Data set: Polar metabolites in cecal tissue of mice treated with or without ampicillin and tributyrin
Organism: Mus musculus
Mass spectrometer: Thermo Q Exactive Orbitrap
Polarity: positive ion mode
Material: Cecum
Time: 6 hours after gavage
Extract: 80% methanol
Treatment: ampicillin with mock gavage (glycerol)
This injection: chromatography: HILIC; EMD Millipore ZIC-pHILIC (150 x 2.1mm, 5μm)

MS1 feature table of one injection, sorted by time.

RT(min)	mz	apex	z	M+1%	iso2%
11.36	131.118	2.2e5	-	-	-
11.36	99.091	1.8e5	-	-	-
11.36	327.116	1.3e5	-	-	-
11.36	117.102	1.2e5	-	-	-
11.36	226.155	9.8e4	-	-	-
11.36	109.076	9.4e4	-	-	-
11.36	214.099	8.1e4	-	-	-
11.36	305.134	7.3e4	-	-	-
11.36	120.065	6.9e4	-	-	-
11.36	84.044	6.8e4	-	-	-
11.36	278.223	5.2e4	-	-	-
11.36	191.111	5.1e4	-	-	-
11.40	134.117	4.7e5	-	-	-
11.40	88.087	3.9e5	-	-	-
11.40	107.052	3.7e5	-	-	-
11.40	140.082	2.0e5	-	-	-
11.40	90.063	1.5e5	-	-	-
11.40	175.108	1.4e5	-	-	-
11.40	95.060	1.4e5	-	-	-
11.40	80.049	8.7e4	-	-	-
11.40	292.156	8.4e4	-	-	-
11.40	114.055	7.5e4	-	-	-
11.43	268.137	2.4e5	-	-	-
11.43	328.223	2.0e5	-	-	-
11.43	55.054	1.8e5	-	-	-
11.43	170.129	1.6e5	-	-	-
11.43	144.927	1.4e5	-	-	-
11.43	308.181	9.2e4	-	-	-
11.43	181.097	7.7e4	-	-	-
11.43	208.048	7.5e4	-	-	-
11.43	226.130	6.7e4	-	-	-
11.43	174.124	6.5e4	-	-	-
11.46	114.091	6.3e5	-	-	-
11.46	58.065	3.8e5	-	-	-
11.46	85.076	2.6e5	-	-	-
11.46	135.101	1.9e5	-	-	-
11.46	219.097	1.5e5	-	-	-
11.46	130.109	1.5e5	-	-	-
11.46	191.164	1.4e5	-	-	-
11.46	136.087	1.1e5	-	-	-
11.46	151.096	9.8e4	-	-	-
11.46	57.057	9.7e4	-	-	-
11.46	137.046	8.8e4	-	-	-
11.46	327.194	8.6e4	-	-	-
11.46	188.103	8.3e4	-	-	-
11.46	118.122	7.5e4	-	-	-
11.46	176.128	5.6e4	-	-	-
11.46	89.980	5.0e4	-	-	-
11.49	73.076	2.4e5	-	-	-
11.49	122.081	1.8e5	-	-	-
11.49	128.953	1.7e5	-	-	-
11.49	166.086	1.4e5	-	-	-
11.49	212.139	1.1e5	-	-	-
11.49	174.112	7.4e4	-	-	-
11.49	168.077	6.7e4	-	-	-
11.49	138.066	5.9e4	-	-	-
11.52	187.108	5.7e5	-	-	-
11.52	102.102	4.5e5	-	-	-
11.52	121.076	4.1e5	-	-	-
11.52	59.073	2.6e5	-	-	-
11.52	78.956	1.8e5	-	-	-
11.52	170.081	1.2e5	-	-	-
11.52	236.073	8.8e4	-	-	-
11.52	94.929	7.7e4	-	-	-
11.52	238.111	7.1e4	-	-	-
11.53	475.132	2.6e5	1	20	8
11.56	254.161	5.7e5	-	-	-
11.56	130.050	5.3e5	-	-	-
11.56	130.159	3.8e5	-	-	-
11.56	103.086	2.9e5	-	-	-
11.56	125.071	1.7e5	-	-	-
11.56	130.097	1.7e5	-	-	-
11.59	103.039	2.1e5	-	-	-
11.59	70.065	2.0e5	-	-	-
11.59	162.045	1.6e5	-	-	-
11.59	154.056	1.3e5	-	-	-
11.59	204.123	1.2e5	-	-	-
11.59	90.976	1.1e5	-	-	-
11.59	100.039	9.9e4	-	-	-
11.59	84.081	7.9e4	-	-	-
11.62	76.076	2.4e5	-	-	-
11.62	203.052	2.3e5	-	-	-
11.62	64.016	2.3e5	-	-	-
11.62	202.180	2.2e5	-	-	-
11.62	217.118	2.0e5	-	-	-
11.62	110.071	1.4e5	-	-	-
11.62	178.107	1.3e5	-	-	-
11.65	59.073	4.0e5	-	-	-
11.65	162.179	1.9e5	-	-	-
11.65	85.028	1.4e5	-	-	-
11.68	120.102	4.0e5	-	-	-
11.68	60.058	2.7e5	-	-	-
11.68	101.071	1.2e5	-	-	-
11.68	249.046	1.1e5	-	-	-
11.68	141.066	9.1e4	-	-	-
11.72	88.087	3.0e5	-	-	-
11.72	89.071	3.0e5	-	-	-
11.72	102.091	2.6e5	-	-	-
11.72	189.087	1.9e5	-	-	-
11.72	125.986	1.8e5	-	-	-
11.72	192.062	1.8e5	-	-	-
11.72	98.071	1.2e5	-	-	-
11.72	252.109	1.2e5	-	-	-
11.72	162.045	9.4e4	-	-	-
11.72	172.097	6.7e4	-	-	-
11.75	189.123	5.0e5	-	-	-
11.75	262.129	1.8e5	-	-	-
11.75	144.065	1.3e5	-	-	-
11.75	180.087	7.5e4	-	-	-
11.75	204.087	6.8e4	-	-	-
11.75	213.094	5.3e4	-	-	-
11.75	166.046	5.2e4	-	-	-
11.78	208.039	1.5e5	-	-	-
11.78	135.101	1.3e5	-	-	-
11.78	126.055	9.9e4	-	-	-
11.78	161.092	9.7e4	-	-	-
11.78	57.034	8.0e4	-	-	-
11.78	110.008	7.7e4	-	-	-
11.78	146.092	7.5e4	-	-	-
11.78	89.034	7.3e4	-	-	-
11.78	98.060	7.1e4	-	-	-
11.78	105.066	5.7e4	-	-	-
11.78	110.060	5.4e4	-	-	-
11.78	122.037	4.5e4	-	-	-
11.81	123.078	1.9e5	-	-	-
11.81	144.102	1.7e5	-	-	-
11.81	146.165	1.7e5	-	-	-
11.81	188.128	1.6e5	-	-	-
11.81	152.036	1.5e5	-	-	-
11.81	170.081	1.3e5	-	-	-
11.81	251.141	1.2e5	-	-	-
11.81	174.112	1.2e5	-	-	-
11.81	60.056	1.1e5	-	-	-
11.81	101.115	1.0e5	-	-	-
11.81	127.086	8.8e4	-	-	-
11.81	137.065	8.3e4	-	-	-
11.81	191.103	5.3e4	-	-	-
11.81	102.066	4.6e4	-	-	-
11.81	220.935	4.5e4	-	-	-
11.84	132.102	4.8e5	1	10	-
11.84	106.050	7.6e4	-	-	-
11.84	97.076	6.0e4	-	-	-
11.84	86.071	5.1e4	-	-	-
11.84	247.166	4.9e4	-	-	-
11.84	172.060	4.3e4	-	-	-
11.88	162.076	2.2e5	-	-	-
11.88	135.101	1.8e5	-	-	-
11.88	120.065	1.4e5	-	-	-
11.88	267.109	1.3e5	-	-	-
11.88	148.060	1.0e5	-	-	-
11.88	151.096	8.8e4	-	-	-
11.88	208.060	7.7e4	-	-	-
11.88	158.081	7.2e4	-	-	-
11.88	305.134	6.6e4	-	-	-
11.88	127.050	5.7e4	-	-	-
11.88	154.061	5.1e4	-	-	-
11.88	76.039	4.7e4	-	-	-
11.91	170.117	1.9e5	-	-	-
11.91	158.117	1.1e5	-	-	-
11.91	156.065	1.1e5	-	-	-
11.91	193.974	8.1e4	-	-	-
11.91	203.015	7.0e4	-	-	-
11.91	124.100	6.2e4	-	-	-
11.91	218.989	5.6e4	-	-	-
11.91	180.159	4.3e4	-	-	-
11.94	149.082	3.4e5	-	-	-
11.94	114.055	1.3e5	-	-	-
11.94	150.058	1.1e5	-	-	-
11.94	144.065	1.1e5	-	-	-
11.94	192.123	7.5e4	-	-	-
11.94	147.092	5.4e4	-	-	-
11.94	128.056	5.4e4	-	-	-
11.94	256.165	5.2e4	-	-	-
11.94	138.055	4.7e4	-	-	-
11.97	268.104	3.3e5	-	-	-
11.97	129.066	3.1e5	-	-	-
11.97	74.060	1.8e5	-	-	-
11.97	198.076	9.5e4	-	-	-
11.97	190.118	8.8e4	-	-	-
11.97	170.970	8.0e4	-	-	-
11.97	168.096	7.7e4	-	-	-
11.97	157.097	7.3e4	-	-	-
11.97	290.269	4.8e4	-	-	-
11.97	198.123	4.4e4	-	-	-
12.01	74.096	5.0e5	-	-	-
12.01	144.048	3.4e5	-	-	-
12.01	206.102	2.8e5	-	-	-
12.01	156.102	1.3e5	-	-	-
12.01	246.095	7.5e4	-	-	-
12.01	137.046	7.5e4	-	-	-
12.01	167.048	7.2e4	-	-	-
12.01	338.341	7.0e4	-	-	-
12.01	216.066	6.5e4	-	-	-
12.01	186.944	6.4e4	-	-	-
12.01	187.133	5.3e4	-	-	-
12.01	215.094	4.7e4	-	-	-
12.04	131.081	3.4e5	-	-	-
12.04	227.114	7.2e4	-	-	-
12.04	207.072	6.5e4	-	-	-
12.04	110.071	5.3e4	-	-	-
12.04	243.038	4.9e4	-	-	-
12.07	131.118	4.2e5	-	-	-
12.07	172.133	3.5e5	-	-	-
12.07	205.081	2.4e5	-	-	-
12.07	163.133	2.3e5	-	-	-
12.07	160.097	1.0e5	-	-	-
12.07	87.063	7.2e4	-	-	-
12.07	213.094	6.4e4	-	-	-
12.07	115.123	6.3e4	-	-	-
12.07	212.139	4.8e4	-	-	-
12.07	275.103	4.7e4	-	-	-
12.10	88.112	4.7e5	-	-	-
12.10	128.070	1.9e5	-	-	-
12.10	315.158	1.5e5	-	-	-
12.10	119.083	1.4e5	-	-	-
12.10	218.113	1.3e5	-	-	-
12.10	201.087	8.6e4	-	-	-
12.10	202.107	8.3e4	-	-	-
12.10	251.124	7.1e4	-	-	-
12.10	261.121	6.3e4	-	-	-
12.10	265.131	6.0e4	-	-	-
12.10	188.092	5.0e4	-	-	-
12.10	124.059	4.8e4	-	-	-
12.10	227.064	4.7e4	-	-	-
12.10	115.050	4.5e4	-	-	-
12.10	81.017	4.4e4	-	-	-
12.11	447.159	8.0e4	1	18	3
12.14	194.084	5.7e5	-	-	-
12.14	221.042	4.7e5	1	8	7
12.14	131.081	4.4e5	-	-	-
12.14	276.196	3.6e5	1	19	-
12.14	72.981	2.7e5	-	-	-
12.14	252.048	2.3e5	-	-	-
12.14	172.119	2.3e5	-	-	-
12.14	174.085	2.3e5	-	-	-
12.14	191.105	1.9e5	-	-	-
12.14	274.187	1.9e5	-	-	-
12.14	297.144	1.7e5	-	-	-
12.14	99.055	1.3e5	-	-	-
12.14	145.100	1.2e5	-	-	-
12.14	235.080	1.2e5	-	-	-
12.14	281.106	1.2e5	-	-	-
12.14	255.107	1.2e5	-	-	-
12.14	272.134	1.1e5	-	-	-
12.14	89.079	1.0e5	-	-	-
12.14	155.107	9.8e4	-	-	-
12.14	209.069	8.7e4	-	-	-
12.14	129.054	8.1e4	-	-	-
12.14	115.086	6.9e4	-	-	-
12.14	168.077	6.7e4	-	-	-
12.14	126.055	6.7e4	-	-	-
12.14	82.065	6.1e4	-	-	-
12.14	69.033	5.9e4	-	-	-
12.14	119.049	5.7e4	-	-	-
12.14	406.083	5.6e4	-	-	-
12.14	198.149	5.4e4	-	-	-
12.14	147.065	5.3e4	-	-	-
12.14	242.019	5.1e4	-	-	-
12.14	81.033	5.0e4	-	-	-
12.14	173.117	5.0e4	-	-	-
12.14	243.095	4.9e4	-	-	-
12.14	183.078	4.6e4	-	-	-
12.14	160.043	4.5e4	-	-	-
12.14	320.074	4.4e4	-	-	-
12.14	565.156	1.2e5	1	34	7
12.14	587.137	6.3e4	1	19	-
12.17	124.039	4.5e5	1	8	-
12.17	258.108	3.4e5	1	11	-
12.17	103.086	2.0e5	-	-	-
12.17	251.054	1.9e5	-	-	-
12.17	117.102	1.8e5	-	-	-
12.17	390.109	1.3e5	-	-	-
12.17	123.044	1.1e5	-	-	-
12.17	251.061	1.0e5	-	-	-
12.17	236.073	8.6e4	-	-	-
12.17	304.100	7.0e4	-	-	-
12.17	105.068	6.4e4	-	-	-
12.17	193.097	6.3e4	-	-	-
12.17	80.049	6.1e4	-	-	-
12.17	73.076	5.7e4	-	-	-
12.17	141.102	5.2e4	-	-	-
12.17	254.113	4.9e4	-	-	-
12.17	140.047	4.5e4	-	-	-
12.17	463.133	1.1e5	-	-	-
12.17	488.177	1.0e5	1	16	3
12.20	130.097	5.9e5	-	-	-
12.20	72.981	2.3e5	-	-	-
12.20	138.068	2.1e5	-	-	-
12.20	244.094	2.0e5	-	-	-
12.20	102.102	1.3e5	-	-	-
12.20	102.055	1.3e5	-	-	-
12.20	226.045	9.3e4	-	-	-
12.20	161.092	9.1e4	-	-	-
12.20	96.044	7.9e4	-	-	-
12.20	324.138	6.4e4	-	-	-
12.20	230.113	6.1e4	-	-	-
12.20	278.613	5.6e4	-	-	-
12.20	101.617	5.1e4	-	-	-
12.20	94.065	4.8e4	-	-	-
12.20	168.123	4.7e4	-	-	-
12.20	228.182	4.4e4	-	-	-
12.21	556.219	5.1e4	1	27	-
12.23	120.102	5.4e5	-	-	-
12.23	58.065	3.3e5	-	-	-
12.23	117.066	2.6e5	-	-	-
12.23	112.087	2.4e5	-	-	-
12.23	202.228	2.0e5	-	-	-
12.23	116.107	1.9e5	-	-	-
12.23	213.123	1.3e5	-	-	-
12.23	132.113	1.2e5	-	-	-
12.23	303.166	8.2e4	-	-	-
12.23	246.108	6.2e4	-	-	-
12.23	267.038	5.6e4	-	-	-
12.23	115.069	5.3e4	-	-	-
12.26	300.165	4.2e5	1	11	-
12.26	258.097	2.2e5	-	-	-
12.26	339.264	7.2e4	-	-	-
12.26	122.063	6.9e4	-	-	-
12.26	156.113	6.2e4	-	-	-
12.26	273.043	5.0e4	-	-	-
12.30	284.197	3.4e5	1	14	-
12.30	168.065	2.5e5	-	-	-
12.30	157.170	1.4e5	-	-	-
12.30	257.153	1.2e5	-	-	-
12.30	133.097	5.7e4	-	-	-
12.33	176.128	1.1e5	-	-	-
12.33	431.202	9.5e4	-	-	-
12.36	278.123	2.3e5	1	10	-
12.36	184.071	1.2e5	-	-	-
12.36	272.113	4.8e4	-	-	-
12.39	132.102	3.9e5	-	-	-
12.39	146.980	3.6e5	-	-	-
12.39	132.065	1.7e5	-	-	-
12.39	157.061	1.3e5	-	-	-
12.43	164.092	3.2e5	1	8	-
12.43	389.193	1.1e5	-	-	-
12.43	178.099	7.1e4	-	-	-
12.43	239.149	4.6e4	-	-	-
12.46	114.091	2.9e5	-	-	-
12.46	204.098	1.4e5	-	-	-
12.46	260.124	1.1e5	-	-	-
12.46	284.134	1.0e5	-	-	-
12.46	289.139	7.1e4	-	-	-
12.46	129.102	5.6e4	-	-	-
12.46	148.076	4.8e4	-	-	-
12.49	388.190	5.3e5	-	-	-
12.49	154.050	2.1e5	-	-	-
12.49	197.089	1.1e5	-	-	-
12.49	111.055	1.1e5	-	-	-
12.49	112.076	1.0e5	-	-	-
12.49	193.974	7.6e4	-	-	-
12.49	214.082	7.3e4	-	-	-
12.49	94.929	6.9e4	-	-	-
12.49	169.046	5.1e4	-	-	-
12.49	109.101	5.0e4	-	-	-
12.49	208.118	5.0e4	-	-	-
12.49	245.074	4.5e4	-	-	-
12.52	182.092	4.2e5	1	9	-
12.52	216.098	3.3e5	1	8	-
12.52	213.063	1.9e5	-	-	-
12.52	172.072	1.7e5	-	-	-
12.52	144.927	1.5e5	-	-	-
12.52	189.123	1.4e5	-	-	-
12.52	160.901	8.3e4	-	-	-
12.52	158.045	7.2e4	-	-	-
12.52	83.085	6.8e4	-	-	-
12.52	137.046	6.8e4	-	-	-
12.52	261.048	6.6e4	-	-	-
12.52	87.055	5.8e4	-	-	-
12.52	223.092	4.7e4	-	-	-
12.53	467.250	4.0e5	1	25	4
12.56	132.102	5.0e5	-	-	-
12.56	173.092	4.1e5	1	7	-
12.56	148.097	3.3e5	-	-	-
12.56	175.071	1.3e5	-	-	-
12.56	202.107	9.4e4	-	-	-
12.56	176.092	7.9e4	-	-	-
12.56	228.086	4.4e4	-	-	-
12.56	174.076	4.4e4	-	-	-
12.62	188.092	3.7e5	1	11	-
12.62	252.144	1.1e5	-	-	-
12.65	81.045	1.1e5	-	-	-
12.65	233.107	6.0e4	-	-	-
12.65	219.097	4.6e4	-	-	-
12.69	61.040	3.3e5	-	-	-
12.69	146.980	3.2e5	-	-	-
12.69	155.010	1.0e5	-	-	-
12.69	92.070	7.1e4	-	-	-
12.69	298.097	7.0e4	-	-	-
12.69	150.058	6.8e4	-	-	-
12.69	277.199	6.7e4	-	-	-
12.69	244.093	6.6e4	-	-	-
12.69	246.133	6.4e4	-	-	-
12.69	422.106	6.0e4	-	-	-
12.69	88.050	5.8e4	-	-	-
12.69	106.075	5.1e4	-	-	-
12.69	122.071	4.7e4	-	-	-
12.69	105.067	4.6e4	-	-	-
12.72	263.074	1.8e5	-	-	-
12.72	147.076	1.6e5	-	-	-
